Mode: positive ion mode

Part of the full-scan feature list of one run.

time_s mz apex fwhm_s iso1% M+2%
816 266.244 8.3e5 16 - -
816 619.974 5.4e5 47 - -
816 203.983 4.5e5 47 - -
816 167.013 4.5e5 25 - -
816 158.003 3.7e5 72 - -
816 234.943 3.5e5 79 - -
816 244.973 2.1e5 28 - -
816 393.220 2.1e5 54 - -
819 253.038 7.7e5 13 - -
819 608.089 6.6e5 38 - -
819 405.010 4.1e5 69 - -
819 266.938 4.1e5 79 - -
819 189.980 3.3e5 41 - -
819 113.964 2.8e5 104 - -
819 238.935 2.3e5 110 - -
819 279.945 2.2e5 47 - -
822 204.967 8.6e5 28 - -
822 207.159 6.6e5 22 - -
822 184.961 5.9e5 41 - -
822 259.016 4.3e5 28 - -
822 171.993 3.7e5 54 - -
822 158.986 1.7e5 19 - -
825 224.186 6.6e5 50 - -
825 113.992 5.9e5 13 - -
825 266.938 4.3e5 110 - -
825 172.977 4.2e5 22 - -
825 232.980 3.7e5 264 - -
825 237.938 3.5e5 54 - -
825 273.167 2.6e5 94 - -
825 304.932 1.9e5 31 - -
828 304.891 1.1e6 25 - -
828 264.933 3.4e5 53 - -
828 141.958 2.5e5 57 - -
828 308.887 2.4e5 60 - -
828 275.889 1.9e5 19 - -
831 253.038 9.2e5 16 - -
831 154.990 7.2e5 35 - -
831 158.961 6.1e5 19 - -
831 245.993 5.7e5 38 - -
831 226.012 5.2e5 25 - -
831 354.159 4.2e5 19 - -
831 382.869 2.9e5 47 - -
831 217.998 1.9e5 19 - -
831 209.660 1.8e5 44 - -
831 100.655 1.2e5 47 - -
834 288.919 3.4e5 35 - -
834 449.814 2.9e5 104 - -
834 241.216 2.4e5 28 - -
834 229.141 2.4e5 22 - -
834 279.180 2.3e5 16 - -
834 241.884 1.6e5 25 - -
838 196.017 5.1e5 38 - -
838 197.993 4.7e5 44 - -
838 304.014 3.7e5 35 - -
838 239.225 3.4e5 123 - -
838 286.906 3.2e5 57 - -
838 381.102 2.8e5 22 - -
838 181.014 2.2e5 38 - -
838 199.996 1.5e5 38 - -
841 228.986 8.9e5 13 - -
841 204.967 8.8e5 35 - -
841 184.961 4.4e5 91 - -
841 187.960 4.3e5 31 - -
841 299.986 2.4e5 28 - -
841 293.035 2.3e5 28 - -
841 283.263 1.9e5 50 - -
844 145.332 1.3e6 31 - -
844 223.988 8.1e5 47 - -
844 203.983 4.4e5 16 - -
844 320.874 2.8e5 135 - -
844 279.909 2.8e5 31 - -
844 235.980 1.8e5 19 - -
844 271.964 1.6e5 25 - -
844 213.018 1.6e5 16 - -
847 217.003 7.9e5 44 - -
847 186.981 6.3e5 63 - -
847 226.012 5.9e5 28 - -
847 224.012 4.7e5 63 - -
847 207.985 4.6e5 57 - -
847 259.016 3.7e5 25 - -
847 181.014 3.2e5 22 - -
847 344.093 3.1e5 132 - -
847 313.061 2.4e5 31 - -
847 249.970 2.3e5 91 - -
847 180.990 2.3e5 54 - -
847 241.002 2.3e5 38 - -
847 184.003 2.1e5 79 - -
847 321.894 1.9e5 31 - -
847 170.469 1.5e5 63 - -
850 266.244 8.9e5 38 23 -
850 286.881 5.5e5 88 - -
850 331.885 3.6e5 28 - -
850 229.141 2.2e5 25 - -
850 201.984 1.8e5 35 - -
853 277.965 1.2e6 28 - -
853 228.986 1.0e6 22 - -
853 167.013 4.9e5 53 - -
853 189.980 3.3e5 50 - -
853 156.990 2.8e5 116 - -
853 255.232 2.5e5 53 - -
853 309.937 2.3e5 63 - -
857 199.975 3.4e5 31 - -
857 228.007 3.3e5 79 - -
860 199.029 1.1e6 19 - -
860 172.977 5.1e5 50 - -
860 369.056 4.8e5 13 - -
863 204.967 6.5e5 19 - -
863 223.988 6.3e5 19 - -
863 145.331 5.0e5 53 - -
863 191.978 2.2e5 50 - -
866 158.961 8.4e5 28 - -
866 266.244 7.8e5 19 - -
866 310.222 6.0e5 9 - -
866 224.012 4.6e5 22 - -
866 224.186 3.9e5 25 - -
866 259.016 2.9e5 41 - -
866 201.102 2.3e5 63 - -
866 461.363 2.2e5 41 - -
866 243.002 1.8e5 22 - -
869 145.329 1.3e6 16 - -
869 544.128 6.3e5 13 - -
869 391.284 5.5e5 110 - -
869 245.993 5.0e5 60 - -
869 304.175 4.4e5 41 - -
869 226.012 4.1e5 19 - -
869 258.886 3.5e5 16 - -
869 173.030 2.0e5 31 - -
869 261.017 1.5e5 28 - -
872 315.178 1.3e6 16 - -
872 241.086 1.3e6 9 - -
872 254.949 8.5e5 66 - -
872 230.982 4.5e5 63 - -
872 207.985 3.9e5 38 - -
872 251.185 3.1e5 22 - -
875 154.990 7.3e5 25 - -
875 187.960 4.8e5 19 - -
875 200.991 3.6e5 44 - -
875 171.993 2.3e5 22 - -
875 215.007 2.3e5 88 - -
879 145.329 1.3e6 16 - -
879 228.986 8.8e5 28 - -
879 302.140 3.3e5 66 - -
879 158.003 2.9e5 38 - -
879 181.014 2.4e5 22 - -
879 276.897 2.2e5 57 - -
879 173.030 2.1e5 31 - -
882 367.269 9.9e5 16 - -
882 172.977 6.8e5 25 - -
882 223.988 5.9e5 22 - -
882 264.933 3.4e5 28 - -
882 203.971 2.9e5 94 - -
882 382.869 2.2e5 31 - -
882 227.985 1.9e5 22 - -
885 389.251 1.2e6 19 - -
885 224.186 4.6e5 16 - -
885 304.932 2.8e5 145 - -
885 359.204 2.8e5 19 - -
885 283.263 2.6e5 57 - -
885 167.982 2.3e5 28 - -
885 212.008 2.1e5 35 - -
885 235.960 1.7e5 25 - -
885 293.855 1.7e5 57 - -
885 118.470 1.7e5 22 - -
888 184.986 1.2e6 72 - -
888 154.990 8.5e5 60 - -
888 258.886 5.2e5 38 - -
888 200.991 3.6e5 50 - -
888 354.249 3.4e5 28 - -
888 199.975 3.4e5 31 - -
888 197.992 3.3e5 28 - -
888 180.990 2.5e5 88 - -
888 311.886 2.4e5 66 - -
888 200.164 1.8e5 35 - -
891 145.329 1.1e6 13 - -
891 225.987 9.4e5 132 - -
891 204.967 8.7e5 22 - -
891 113.992 5.8e5 94 - -
891 262.987 5.5e5 60 - -
891 428.322 4.3e5 16 - -
891 200.996 4.2e5 72 - -
891 203.983 4.0e5 47 - -
891 171.993 3.6e5 19 - -
891 241.002 2.2e5 69 - -
891 204.087 1.9e5 94 - -
891 241.216 1.9e5 22 - -
894 207.985 4.2e5 13 - -
894 244.973 2.5e5 91 - -
897 228.986 9.4e5 19 - -
897 254.949 7.7e5 25 - -
897 223.988 7.5e5 63 - -
897 201.976 5.7e5 85 - -
897 284.911 4.9e5 60 - -
897 211.004 4.3e5 28 - -
897 304.175 4.1e5 50 - -
897 230.982 3.4e5 22 - -
897 234.943 3.0e5 41 - -
897 308.207 3.0e5 13 - -
897 257.034 2.8e5 25 - -
897 255.232 2.3e5 25 - -
901 277.965 1.2e6 31 - -
